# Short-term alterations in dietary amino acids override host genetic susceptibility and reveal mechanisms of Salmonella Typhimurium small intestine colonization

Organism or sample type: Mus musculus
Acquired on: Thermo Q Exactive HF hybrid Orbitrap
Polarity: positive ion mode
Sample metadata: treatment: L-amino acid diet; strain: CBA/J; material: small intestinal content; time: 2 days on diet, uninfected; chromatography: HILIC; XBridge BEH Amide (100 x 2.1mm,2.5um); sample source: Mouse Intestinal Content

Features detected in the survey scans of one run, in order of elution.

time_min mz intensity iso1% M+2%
4.91 109.0918 3.3e5 - -
4.91 217.1547 1.6e6 - -
4.92 146.1176 1.6e6 9 -
4.92 173.1303 1.4e6 13 7
4.92 524.2537 2.1e6 25 5
4.92 546.2356 1.7e6 26 4
4.92 92.0372 6.1e5 - -
4.93 102.1278 5.4e5 - -
4.94 210.0501 4.9e5 13 -
4.94 896.4232 2.8e5 - -
4.95 218.1004 2.8e5 - -
4.95 111.0552 2.7e6 - -
4.95 494.8115 3.8e5 - -
4.97 86.0968 2.6e6 - -
4.98 162.0761 5.9e5 6 -
5.00 111.0552 2.6e6 - -
5.01 680.3862 2.8e5 - -
5.01 133.1052 2.8e6 - -
5.02 263.1389 1.3e6 - -
5.02 164.1282 8.0e5 8 -
5.03 679.3829 7.3e5 - -
5.03 513.2376 5.6e5 26 8
5.03 285.1206 3.0e5 18 -
5.04 157.1084 3.2e6 - -
5.04 176.0658 5.2e5 7 -
5.04 141.0658 3.4e5 - -
5.04 535.2195 3.4e5 25 -
5.05 102.1278 5.1e5 - -
5.05 302.1497 7.5e5 17 -
5.05 493.2728 6.9e5 29 6
5.05 532.2936 3.9e5 23 110
5.05 111.0552 2.5e6 - -
5.05 663.3880 3.5e5 40 7
5.06 549.3201 1.3e6 29 5
5.06 494.8113 8.1e5 13 -
5.06 281.1494 7.1e5 15 -
5.07 249.1266 5.9e5 12 5
5.07 303.1912 5.2e5 15 -
5.09 118.0861 7.3e5 - -
5.09 112.0504 6.8e5 - -
5.09 244.0927 6.3e5 - -
5.09 266.0746 5.5e5 9 -
5.10 111.0552 2.4e6 - -
5.12 229.1546 9.2e5 - -
5.15 111.0552 2.3e6 - -
5.15 229.1547 1.6e6 - -
5.17 111.0552 2.2e6 - -
5.19 531.3097 1.6e6 30 3
5.19 616.2216 1.3e6 - -
5.19 638.2035 4.1e5 - -
5.20 271.1650 4.8e5 17 -
5.20 628.2926 2.8e5 30 -
5.20 116.0705 4.5e5 6 -
5.21 229.1547 2.3e6 12 -
5.21 513.2992 7.3e5 29 4
5.21 145.1084 3.5e5 7 -
5.21 617.2233 3.2e5 9 -
5.21 600.2912 5.2e5 - -
5.22 313.1214 6.8e5 17 6
5.22 581.2749 6.1e5 30 5
5.22 544.3115 3.4e5 29 6
5.22 118.0861 8.2e5 - -
5.23 129.0658 3.1e5 - -
5.24 132.1019 1.5e6 - -
5.24 118.0861 8.9e5 - -
5.25 111.0552 2.0e6 - -
5.25 288.1916 3.2e5 16 -
5.26 494.8115 8.0e5 - -
5.26 86.0968 2.5e6 - -
5.27 345.2130 1.1e6 16 -
5.27 679.3829 5.5e5 - -
5.28 276.1342 3.3e5 15 -
5.28 367.1949 5.5e5 - -
5.30 609.2507 1.4e6 27 -
5.31 240.1454 3.3e5 - -
5.32 150.1125 4.0e5 7 -
5.32 216.1424 7.8e5 4 -
5.33 133.1052 1.7e6 7 -
5.33 494.8114 5.7e5 - -
5.33 517.2768 5.6e5 23 -
5.33 456.2072 4.2e5 22 -
5.33 342.1393 2.8e5 18 -
5.33 347.0947 2.2e6 13 3
5.33 359.2286 1.6e6 18 -
5.33 237.1234 3.4e5 12 -
5.34 381.2106 7.6e5 17 -
5.34 693.3623 5.0e5 36 7
5.35 176.0658 5.3e5 8 -
5.35 513.2993 2.7e6 29 5
5.35 92.0372 5.4e5 - -
5.35 535.2812 2.8e5 33 -
5.36 152.0567 3.0e5 - -
5.36 203.1391 1.6e6 9 -
5.36 244.0791 4.9e5 11 -
5.37 425.2368 1.1e6 18 -
5.37 225.1209 3.4e5 10 -
5.37 403.2550 1.4e6 20 2
5.37 102.1278 4.7e5 - -
5.37 306.0807 5.9e5 11 -
5.37 202.1186 4.7e5 - -
5.38 284.0988 6.6e5 11 -
5.38 200.1143 4.0e5 10 -
5.39 494.8115 6.8e5 11 -
5.40 577.3343 1.1e6 30 6
5.40 599.3162 5.5e5 32 -
5.40 84.9117 4.1e5 - -
5.40 288.1917 3.0e5 15 -
5.40 436.2189 2.9e5 25 -
5.44 122.9245 4.4e5 - -
5.46 122.9245 8.1e5 - -
5.47 122.9245 1.3e6 - -
5.49 118.0862 6.6e5 - -
5.49 206.8860 6.4e5 - -
5.49 237.1234 4.2e5 - -
5.50 260.0531 3.4e5 10 8
5.50 122.9244 2.7e6 - -
5.51 118.0861 2.6e6 - -
5.51 290.8471 1.6e6 3 -
5.51 206.8859 8.2e5 - -
5.51 458.7697 6.5e5 - -
5.51 626.6924 3.8e5 8 -
5.51 460.7677 2.9e5 6 18
5.51 374.8084 2.8e5 6 33
5.52 542.7313 7.2e5 8 52
5.52 710.6536 3.5e5 14 69
5.52 122.9244 2.8e6 1 15
5.52 156.0421 1.8e6 - -
5.53 292.8452 4.7e5 4 12
5.55 157.0455 3.1e5 - -
5.57 158.0403 7.7e5 - -
5.58 157.0455 5.5e5 - -
5.59 513.2992 1.2e6 26 6
5.59 273.1208 6.5e5 12 8
5.59 104.0529 3.5e5 5 -
5.60 133.0317 1.5e6 - -
5.60 225.9699 7.3e5 5 12
5.60 102.1278 4.9e5 - -
5.60 119.0832 4.2e5 - -
5.61 209.9961 3.4e5 11 -
5.61 162.1237 3.4e5 - -
5.61 235.1651 3.2e5 - -
5.62 111.0552 5.4e5 - -
5.63 140.0682 5.7e5 6 -
5.65 189.1234 8.7e5 - -
5.65 106.0863 8.0e5 - -
5.65 271.1053 3.1e5 11 -
5.65 203.1391 7.9e5 - -
5.65 111.0552 5.0e5 7 -
5.65 255.1314 3.2e5 13 -
5.66 634.2112 3.8e5 29 -
5.66 74.0964 3.4e6 - -
5.66 233.1496 2.2e6 11 -
5.66 106.0863 8.6e5 - -
5.67 262.1185 2.8e5 - -
5.67 494.8115 7.2e5 13 -
5.68 162.0761 1.3e6 - -
5.69 189.1234 1.0e6 - -
5.69 486.2920 6.1e5 24 4
5.69 279.1338 5.5e5 14 -
5.69 304.1865 2.8e5 - -
5.69 353.0833 7.4e5 12 11
5.70 414.1360 3.0e5 14 -
5.71 223.1077 4.8e5 - -
5.71 657.3080 6.5e5 29 6
5.72 189.1234 1.9e6 - -
5.72 383.1446 1.2e6 22 -
5.72 170.1627 7.1e5 - -
5.72 116.0705 5.1e5 6 -
5.72 403.2549 4.3e5 19 -
5.72 162.0761 2.4e6 7 -
5.72 346.1971 2.9e5 - -
5.72 74.0964 3.1e6 - -
5.72 155.0927 4.3e5 - -
5.73 189.1233 2.8e6 - -
5.74 501.1646 9.6e5 19 -
5.74 170.6031 8.7e5 - -
5.74 544.3114 6.2e5 30 -
5.74 350.1012 4.5e5 - -
5.74 378.1691 2.8e5 - -
5.74 440.1119 2.3e6 18 8
5.74 261.1444 1.4e6 16 -
5.74 215.1390 1.4e6 17 -
5.74 514.1601 1.3e6 28 -
5.74 533.3253 1.1e6 28 -
5.74 542.1912 8.5e5 24 -
5.74 535.0893 8.4e5 - -
5.74 498.2881 7.7e5 33 -
5.74 218.1387 6.1e5 - -
5.74 130.0499 5.9e5 - -
5.74 630.3082 5.5e5 60 -
5.74 384.1146 4.7e5 - -
5.74 275.1598 3.7e5 - -
5.74 234.0972 3.6e5 - -
5.74 480.2775 3.5e5 - -
5.74 286.1759 3.4e5 18 -
5.74 462.2668 3.2e5 - -
5.74 262.1283 2.8e5 - -
5.75 221.0953 1.2e6 9 -
5.75 111.1477 7.5e5 - -
5.75 189.0870 6.3e5 - -
5.75 104.0707 5.6e5 - -
5.75 274.1759 4.8e5 - -
5.75 413.1412 2.8e5 - -
5.75 320.1450 2.8e5 - -
5.75 170.6031 9.4e5 - -
5.75 193.1509 3.7e5 - -
5.75 505.1926 3.2e5 - -
5.76 616.2797 6.5e5 - -
5.76 264.1076 3.0e5 - -
5.76 103.0390 2.7e5 - -
5.76 341.3305 5.0e5 - -
5.76 271.1399 4.5e5 - -
5.76 229.1546 4.4e5 - -
5.76 171.7399 4.2e5 - -
5.76 171.7374 9.7e5 - -
5.76 253.1657 8.8e5 - -
5.76 170.6006 5.0e5 22 -
5.77 259.0923 1.1e6 16 -
5.77 243.1339 7.0e5 - -
5.77 462.0937 5.9e5 32 -
5.77 519.1154 2.7e6 23 5
5.77 153.1583 1.1e6 - -
5.77 141.1134 3.6e5 - -
5.78 413.1234 8.6e5 17 -
5.78 618.2372 8.3e5 - -
5.78 158.0812 6.4e5 - -
5.78 416.2289 1.1e6 25 -
5.78 176.0919 2.9e5 - -
5.79 241.1545 2.9e5 - -
5.79 200.1142 3.0e5 - -
5.79 246.1335 7.7e5 16 -
5.80 245.0767 3.0e5 - -
5.80 162.0761 1.7e6 - -
5.81 342.1294 1.5e6 - -
5.81 494.8115 6.2e5 - -
5.81 102.1278 5.3e5 - -
5.82 92.0372 5.6e5 - -
5.83 102.1278 4.6e5 - -
5.83 364.1112 3.5e5 - -
5.84 265.1117 1.8e6 13 -
5.85 102.1278 4.5e5 - -
5.86 221.0921 5.5e5 13 -
5.88 147.1208 3.6e5 9 -
5.90 700.3334 9.0e5 35 -
5.92 480.2778 3.7e5 32 5
5.92 498.2883 2.7e5 - -
5.93 116.0705 3.5e5 - -
5.93 516.2990 2.8e5 - -
5.93 72.0808 3.0e5 - -
5.94 486.2921 8.1e5 23 4
5.95 72.0808 8.0e5 - -
5.96 116.0705 3.1e5 - -
5.97 72.0808 1.8e6 - -
5.97 126.1365 1.4e6 - -
5.97 508.2742 6.3e5 22 5
5.97 172.1723 5.5e5 - -
5.99 223.1077 3.2e5 13 -
6.00 136.0758 1.5e6 - -
6.00 226.0450 4.6e5 10 -
6.01 165.0547 2.0e6 - -
6.01 688.3873 3.0e5 38 -
6.01 136.0758 2.2e6 - -
6.01 494.8115 7.7e5 11 -
6.01 172.1723 6.8e5 - -
6.01 147.0441 4.1e5 - -
6.02 80.1313 2.7e6 - -
6.03 282.1196 1.5e6 - -
6.04 123.0440 9.7e5 8 -
6.04 158.0924 5.3e5 - -
6.04 165.0547 3.0e6 10 1
6.04 366.0947 6.3e5 21 8
6.04 147.0440 5.2e5 10 -
6.04 119.0491 5.1e5 10 -
6.04 405.1055 4.3e5 19 -
6.04 73.0841 3.3e5 - -
6.04 366.1658 3.1e5 - -
6.04 136.0757 2.8e6 8 -
6.04 327.1549 7.0e5 17 -
6.05 473.2038 3.8e5 - -
6.05 91.0545 3.4e5 10 -
6.05 478.2634 3.1e5 24 -
6.05 230.1247 5.9e5 8 -
6.06 158.0924 1.1e6 - -
6.07 136.0757 2.1e6 - -
6.07 113.1072 2.9e5 - -
6.07 722.3151 6.8e5 - -
6.07 369.1555 3.9e5 - -
6.07 881.4069 3.0e5 - -
6.07 330.2020 3.0e5 - -
6.08 697.3843 6.6e5 - -
6.08 700.3333 5.6e5 - -
6.08 859.4250 3.2e5 46 17
6.08 125.1302 3.0e5 - -
6.09 795.4302 5.5e5 - -
6.09 255.0974 4.7e5 - -
6.09 678.3513 4.5e5 37 12
6.09 221.0954 3.1e5 - -
6.09 158.0925 1.6e6 - -
6.09 498.2881 5.1e5 - -
6.09 189.1234 4.5e5 11 -
6.09 451.2218 3.6e5 22 -
6.09 77.2625 3.5e5 - -
6.09 803.4803 3.0e5 46 -
6.09 533.3254 2.8e5 - -
6.09 480.2777 2.7e5 28 -
6.10 294.1545 1.2e6 14 -
6.10 321.1443 8.0e5 15 -
6.10 349.1392 1.2e6 - -
6.11 516.2988 6.5e5 30 6
6.11 456.2813 5.2e5 27 -
6.11 330.1437 4.2e5 - -
6.11 229.1546 4.1e5 - -
6.11 372.1762 3.4e5 16 -
6.12 187.1077 1.6e6 - -
6.12 520.2764 3.3e5 - -
6.12 542.2583 2.8e5 33 -
6.12 158.0925 1.9e6 6 -
6.12 92.0372 4.9e5 - -
6.12 316.1365 3.7e5 12 -
6.13 138.0550 1.6e6 8 -
6.13 347.0946 1.5e6 14 -
6.13 244.0791 3.6e5 10 -
6.14 162.0502 3.4e5 - -
6.15 158.9640 2.8e5 - -
6.16 160.0345 6.5e5 - -
6.16 70.0651 4.4e5 - -
6.16 172.1661 4.1e5 8 -
6.16 158.0926 1.2e6 - -
6.17 90.9769 1.5e6 - -
6.17 170.1627 1.1e6 - -
6.17 165.1313 1.9e6 9 -
6.17 158.9640 1.1e6 - -
6.17 173.1732 6.5e5 - -
6.18 162.1124 3.4e6 8 -
6.18 351.2638 9.5e5 - -
6.19 74.0963 3.3e6 - -
6.19 171.1653 5.7e5 - -
6.20 70.0651 5.9e5 9 -
6.20 92.0372 4.8e5 - -
6.21 261.1381 2.8e5 - -
6.22 296.0091 5.4e5 - -
6.22 668.8690 3.3e5 16 -
6.22 160.0345 2.0e6 6 -
6.22 940.8182 3.4e5 - -
6.22 172.1722 2.9e6 - -
6.22 906.8247 8.5e5 19 6
6.22 411.1134 7.4e5 21 -
6.22 974.8120 6.4e5 19 -
6.22 736.8563 5.0e5 - -
6.22 804.8436 4.8e5 18 -
6.22 872.8308 4.1e5 19 -
6.22 1042.7994 3.8e5 23 -
6.22 241.1545 2.8e5 19 -
6.23 498.9007 3.3e6 8 -
6.23 566.8881 2.4e6 10 3
6.23 702.8627 1.7e6 13 6
6.23 770.8500 1.5e6 13 5
6.23 838.8373 1.2e6 16 -
6.23 118.0861 7.1e5 - -
6.23 294.9387 3.1e6 5 3
6.24 634.8754 1.8e6 - -
6.24 148.0038 7.6e5 - -
6.24 479.1009 3.8e5 27 -
6.24 431.9167 3.3e5 - -
6.25 169.9858 2.4e6 - -
6.25 228.9556 3.1e5 - -
6.25 508.0775 5.8e5 20 -
6.26 372.1026 2.0e6 17 2
6.26 441.9351 4.6e5 9 -
6.26 509.9227 3.6e5 - -
6.26 148.0038 1.2e6 - -
6.26 237.9730 7.1e5 - -
6.26 373.9477 5.2e5 6 8
6.27 305.9603 1.1e6 6 5
6.27 440.0900 9.6e5 19 -
6.27 74.0963 3.4e6 - -
6.28 148.0038 1.3e6 - -
6.30 118.0861 7.8e5 - -
6.30 102.1278 4.3e5 - -
6.30 617.2920 3.2e5 34 11
6.30 409.1966 3.0e5 27 -
6.33 118.0861 8.5e5 - -
6.33 184.0580 4.5e5 - -
6.34 116.0705 1.2e6 - -
6.34 118.0861 9.1e5 - -
6.35 359.2285 3.8e5 21 -
6.35 324.1552 2.9e5 - -
6.36 232.1179 7.8e5 - -
6.37 343.1262 8.2e5 - -
6.37 500.3551 4.4e5 - -
6.37 695.3776 4.2e5 40 -
6.39 118.0861 1.0e6 - -
6.39 205.0682 4.8e5 - -
6.40 738.2449 2.8e5 - -
6.41 203.0525 5.2e5 - -
6.42 141.0658 3.7e5 - -
6.43 171.1689 3.1e6 - -
6.43 205.0682 3.3e6 - -
6.43 497.1333 8.4e5 23 -
6.43 162.0760 6.2e5 - -
